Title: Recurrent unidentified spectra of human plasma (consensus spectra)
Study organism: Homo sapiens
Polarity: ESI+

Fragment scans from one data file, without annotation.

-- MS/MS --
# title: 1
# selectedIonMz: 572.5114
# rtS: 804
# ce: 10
> 572.5108;100
> 538.2890;8
> 538.0393;9
> 520.2836;18
> 519.7821;31
> 491.7728;17
> 491.2712;34
> 456.5003;7
> 456.2517;26
> 455.9988;12
> 455.7526;27
> 428.2497;7
> 420.2340;13
> 347.7005;7
> 347.1993;17
> 201.1223;15
> 173.1273;8
> 72.0794;7

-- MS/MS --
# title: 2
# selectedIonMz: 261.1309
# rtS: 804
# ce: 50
> 261.1308;20
> 183.9340;11
> 179.9027;8
> 175.9077;13
> 165.9234;47
> 147.9128;47
> 129.9022;52
> 120.0804;7
> 111.8916;26
> 106.0648;14
> 102.9700;23
> 93.0695;7
> 93.0570;39
> 91.0538;10
> 84.9594;100
> 79.0538;8
> 56.9645;44
> 55.0538;7

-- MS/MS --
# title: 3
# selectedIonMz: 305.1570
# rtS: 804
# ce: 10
> 305.2464;3
> 305.1569;100

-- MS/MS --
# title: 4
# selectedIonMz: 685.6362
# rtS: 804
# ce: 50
> 254.1496;7
> 228.1339;7
> 226.1546;5
> 201.1231;16
> 197.1281;11
> 185.0916;6
> 173.1281;34
> 169.1332;23
> 167.0812;6
> 157.0968;5
> 155.0812;20
> 129.1019;12
> 127.0863;9
> 110.0710;6
> 101.0706;9
> 84.0805;5
> 72.0805;39
> 70.0648;100

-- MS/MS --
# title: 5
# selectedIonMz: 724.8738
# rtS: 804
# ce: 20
> 724.8740;100
> 720.6183;1
> 714.3662;1
> 714.1157;2
> 713.8671;1
> 652.3420;1
> 652.0910;1
> 651.8407;1
> 201.1228;1

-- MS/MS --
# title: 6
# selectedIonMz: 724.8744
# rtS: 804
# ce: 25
> 724.8739;100
> 721.3682;2
> 721.1184;5
> 720.8694;5
> 720.6189;3
> 714.8688;2
> 714.6185;5
> 714.3688;4
> 714.1184;6
> 713.8683;3
> 703.6156;1
> 703.3649;2
> 700.3573;3
> 695.8526;1
> 201.1233;4
> 173.1282;4
> 72.0807;2
> 70.0650;1

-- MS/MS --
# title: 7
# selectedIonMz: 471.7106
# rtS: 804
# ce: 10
> 471.7100;100
> 457.2059;1
> 456.7044;2
> 406.9118;1
> 219.1338;1
> 132.1015;2

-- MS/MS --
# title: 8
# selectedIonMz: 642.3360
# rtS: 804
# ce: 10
> 642.3353;100

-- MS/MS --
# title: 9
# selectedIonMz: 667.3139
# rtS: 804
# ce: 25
> 622.2944;13
> 542.2277;13
> 493.2513;13
> 441.1801;25
> 424.1537;10
> 406.1431;12
> 380.1678;13
> 377.1817;8
> 294.1119;60
> 277.0854;60
> 276.1344;28
> 276.1014;41
> 259.0748;9
> 252.1092;21
> 213.0872;9
> 166.0534;100
> 120.0810;41
> 101.0712;15

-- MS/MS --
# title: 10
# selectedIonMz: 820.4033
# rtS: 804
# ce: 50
> 362.1825;15
> 267.1090;26
> 249.0985;10
> 239.1141;18
> 221.1036;8
> 194.0927;12
> 183.1495;17
> 176.0822;9
> 167.0818;9
> 150.0587;9
> 129.1026;17
> 110.0716;100
> 102.0553;11
> 86.0968;23
> 84.0812;23
> 84.0448;16
> 83.0608;8
> 70.0656;52

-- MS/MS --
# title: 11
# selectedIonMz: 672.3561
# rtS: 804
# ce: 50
> 201.0871;27
> 186.0873;22
> 173.0920;24
> 169.0608;22
> 158.0925;83
> 141.0659;41
> 130.0500;23
> 129.1023;100
> 115.0867;22
> 113.0710;43
> 112.0870;29
> 102.0551;90
> 88.0394;29
> 87.0555;37
> 86.0965;95
> 84.0809;79
> 84.0445;79
> 70.0652;71

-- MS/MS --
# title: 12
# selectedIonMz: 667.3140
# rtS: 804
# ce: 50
> 380.1678;17
> 363.1409;13
> 276.1002;13
> 252.1093;68
> 235.0828;45
> 221.1287;11
> 213.0872;51
> 212.1031;18
> 195.0767;11
> 166.0536;23
> 120.0811;100
> 110.0716;34
> 102.0553;11
> 101.0713;20
> 86.0968;26
> 84.0448;34
> 74.0241;22
> 56.0499;11

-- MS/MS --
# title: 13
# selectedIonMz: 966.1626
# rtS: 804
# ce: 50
> 254.1492;6
> 226.1543;4
> 201.1227;7
> 173.1277;18
> 169.1328;6
> 157.0964;17
> 155.0807;21
> 129.1015;40
> 127.0859;7
> 117.1015;11
> 110.0705;10
> 101.0702;21
> 84.0800;5
> 84.0436;22
> 73.0833;4
> 72.0800;100
> 70.0644;48
> 55.0535;5

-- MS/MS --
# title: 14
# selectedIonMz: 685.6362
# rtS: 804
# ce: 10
> 685.6359;100
> 674.3876;2
> 674.1377;3
> 673.8868;1
> 667.3741;1
> 635.8584;2
> 635.6065;2
> 568.6641;1
> 568.3306;3
> 567.9953;4
> 520.2835;3
> 519.7819;4
> 491.2709;2
> 428.2504;1
> 300.1911;1
> 201.1223;8
> 173.1271;2

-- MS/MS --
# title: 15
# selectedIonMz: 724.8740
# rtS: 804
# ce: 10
> 724.8735;100
> 652.0909;1

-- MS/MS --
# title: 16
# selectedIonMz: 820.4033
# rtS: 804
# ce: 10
> 820.4029;100

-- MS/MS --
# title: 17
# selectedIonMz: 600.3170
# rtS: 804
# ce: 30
> 511.2872;16
> 486.2558;65
> 469.2288;18
> 339.2027;56
> 276.1191;59
> 259.0927;74
> 258.1086;91
> 241.0821;21
> 211.1443;29
> 201.1235;45
> 183.1494;39
> 173.1286;100
> 148.0607;53
> 130.0501;17
> 101.0712;54
> 86.0968;25
> 84.0447;37
> 70.0654;88

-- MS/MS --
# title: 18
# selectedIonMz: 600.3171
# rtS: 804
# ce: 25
> 511.2873;20
> 487.2590;20
> 486.2558;100
> 469.2287;22
> 440.2505;15
> 339.2028;58
> 276.1192;77
> 259.0927;61
> 258.1086;68
> 211.1443;17
> 201.1235;42
> 183.1494;21
> 173.1287;68
> 148.0607;62
> 101.0713;40
> 86.0968;16
> 84.0448;19
> 70.0655;54

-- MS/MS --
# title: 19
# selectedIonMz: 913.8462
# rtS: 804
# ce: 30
> 704.3963;5
> 703.8953;7
> 428.2504;6
> 317.2182;8
> 300.1917;23
> 266.1499;7
> 228.1342;39
> 211.1077;6
> 202.1271;8
> 201.1233;100
> 185.0920;6
> 174.1319;5
> 173.1284;71
> 117.1022;14
> 101.0710;20
> 84.0444;7
> 72.0809;41
> 70.0652;12

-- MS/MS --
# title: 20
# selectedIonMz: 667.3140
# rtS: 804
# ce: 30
> 622.2941;14
> 493.2512;16
> 441.1800;14
> 406.1431;18
> 380.1676;30
> 294.1117;43
> 277.0854;72
> 276.1344;30
> 276.1013;53
> 259.0749;18
> 252.1092;47
> 221.1287;15
> 213.0871;25
> 166.0534;100
> 120.0810;81
> 101.0712;24
> 86.0967;12
> 74.0240;16

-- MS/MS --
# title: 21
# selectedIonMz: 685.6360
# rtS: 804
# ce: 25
> 611.3133;13
> 483.2560;15
> 456.2541;16
> 455.7531;35
> 428.2501;32
> 420.2344;23
> 353.2183;14
> 325.2231;18
> 300.1916;27
> 296.1967;22
> 254.1498;23
> 228.1342;52
> 201.1233;100
> 197.1284;39
> 173.1284;90
> 169.1335;32
> 72.0809;47
> 70.0652;46

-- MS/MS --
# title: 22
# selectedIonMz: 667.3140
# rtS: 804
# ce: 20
> 667.3129;7
> 622.2942;15
> 543.2314;7
> 542.2277;36
> 525.2011;6
> 493.2513;11
> 441.1801;40
> 424.1532;9
> 377.1822;8
> 295.1152;7
> 294.1119;76
> 277.0854;35
> 276.1344;18
> 276.1014;24
> 252.1093;10
> 166.0534;100
> 120.0810;17
> 101.0712;8

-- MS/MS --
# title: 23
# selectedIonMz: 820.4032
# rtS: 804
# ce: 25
> 820.4032;41
> 762.3337;8
> 745.8776;12
> 675.3014;30
> 637.2944;10
> 508.2510;11
> 380.1931;18
> 362.1824;14
> 316.1139;9
> 279.1011;11
> 267.1090;100
> 261.0906;24
> 249.0984;16
> 239.1141;20
> 187.0716;8
> 150.0587;11
> 138.0665;10
> 110.0717;69

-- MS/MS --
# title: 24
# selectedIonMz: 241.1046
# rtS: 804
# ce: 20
> 241.1046;100
> 218.9953;1
> 218.0073;3
> 199.9964;2
> 198.0214;2
> 194.9490;2
> 177.9796;8
> 177.0071;1
> 176.9382;2
> 175.0052;1
> 169.0471;1
> 159.9692;3
> 149.9848;2
> 134.0892;2
> 133.0859;2
> 131.9742;2
> 90.0631;4
> 89.0598;7

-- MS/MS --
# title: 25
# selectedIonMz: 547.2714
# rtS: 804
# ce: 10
> 547.2713;18
> 541.2684;3
> 497.9217;6
> 497.5875;7
> 483.7573;9
> 483.2559;17
> 465.1648;8
> 440.2416;3
> 439.7398;6
> 280.1043;4
> 279.1010;37
> 261.0904;16
> 152.0544;3
> 151.0622;4
> 150.0584;100
> 133.0320;3
> 104.0530;15
> 102.0551;7

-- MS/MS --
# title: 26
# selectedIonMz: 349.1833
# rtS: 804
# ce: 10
> 349.1830;100

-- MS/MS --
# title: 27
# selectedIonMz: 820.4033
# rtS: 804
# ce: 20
> 820.4027;100
> 811.3975;3
> 762.3326;3
> 746.3793;5
> 745.8778;7
> 681.8577;3
> 681.3563;5
> 676.3043;2
> 675.3013;9
> 637.2946;2
> 508.2512;3
> 380.1928;5
> 279.1008;3
> 267.1089;25
> 261.0905;3
> 239.1142;2
> 138.0664;2
> 110.0716;10

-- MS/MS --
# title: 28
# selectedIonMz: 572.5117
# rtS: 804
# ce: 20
> 509.9350;40
> 509.6012;81
> 509.2669;100
> 456.5002;28
> 456.2511;74
> 455.9990;53
> 455.7527;53
> 428.2493;30
> 420.2338;32
> 353.2174;26
> 325.2221;21
> 254.1485;23
> 228.1328;35
> 201.1218;64
> 197.1269;24
> 173.1268;62
> 72.0788;93
> 70.0632;34

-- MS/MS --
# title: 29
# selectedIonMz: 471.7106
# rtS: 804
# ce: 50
> 358.1071;3
> 305.1202;5
> 177.1020;4
> 155.0815;5
> 140.0818;10
> 129.1021;3
> 127.0866;7
> 121.0841;3
> 120.0808;29
> 115.0865;3
> 112.0870;11
> 110.0712;5
> 98.0600;4
> 84.0808;4
> 72.0809;9
> 71.0686;6
> 70.0652;100
> 60.0558;8

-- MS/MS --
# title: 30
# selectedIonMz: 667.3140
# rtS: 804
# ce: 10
> 667.3133;100
> 658.8054;1
> 658.3070;1
> 622.2949;1
> 543.2312;1
> 542.2274;5
> 493.2509;1
> 441.1799;3
> 294.1118;5
> 166.0534;6
